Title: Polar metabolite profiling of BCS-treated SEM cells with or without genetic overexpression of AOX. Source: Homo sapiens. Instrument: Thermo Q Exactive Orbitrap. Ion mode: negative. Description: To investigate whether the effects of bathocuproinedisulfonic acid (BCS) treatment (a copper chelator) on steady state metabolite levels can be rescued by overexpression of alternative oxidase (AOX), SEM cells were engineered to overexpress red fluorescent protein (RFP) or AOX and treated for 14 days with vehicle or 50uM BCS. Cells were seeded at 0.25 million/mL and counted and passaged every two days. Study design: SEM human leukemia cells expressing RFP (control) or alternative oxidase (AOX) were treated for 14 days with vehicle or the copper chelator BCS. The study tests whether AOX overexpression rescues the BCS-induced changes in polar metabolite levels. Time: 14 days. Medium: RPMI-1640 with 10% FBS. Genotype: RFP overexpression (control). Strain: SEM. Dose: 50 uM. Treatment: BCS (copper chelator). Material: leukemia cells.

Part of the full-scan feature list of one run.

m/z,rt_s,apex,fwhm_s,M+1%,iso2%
408.059,533,1.9e6,15,-,-
94.980,536,3.6e6,36,-,-
124.007,536,2.2e6,4,-,-
367.052,537,1.1e7,12,13,3
375.038,537,5.4e6,5,15,4
393.048,537,2.7e6,6,12,4
381.981,537,2.3e6,13,16,-
374.041,537,1.6e6,11,-,-
391.033,538,3.6e6,15,-,-
189.004,539,1.6e6,16,-,-
87.009,540,1.2e7,6,-,-
175.016,541,1.7e7,7,-,-
175.012,541,4.3e6,18,-,-
174.958,541,2.5e6,9,-,-
124.007,543,1.2e7,12,-,-
300.039,543,5.9e6,10,11,6
175.017,544,2.3e7,13,7,-
175.085,544,1.0e7,18,-,-
174.017,544,6.9e6,28,-,-
175.039,546,3.9e6,21,-,-
351.057,547,8.1e7,24,16,-
71.014,547,3.7e6,12,-,-
99.009,547,2.5e6,47,-,-
112.988,547,2.1e6,38,-,-
253.002,547,1.5e6,16,-,-
175.025,549,3.2e9,25,7,1
115.003,549,7.8e7,25,5,-
85.029,549,2.2e6,29,-,-
113.024,550,5.7e6,25,-,-
86.001,550,2.3e6,21,-,-
353.062,552,2.4e6,24,-,-
375.003,552,2.4e6,25,10,3
175.017,553,2.3e7,7,7,-
358.046,553,7.8e6,31,-,-
127.004,553,5.8e6,28,7,-
145.062,556,2.2e6,9,-,-
174.964,558,9.0e6,15,-,-
373.039,558,5.4e6,28,-,-
175.001,558,1.8e6,9,-,-
175.007,559,2.3e6,10,-,-
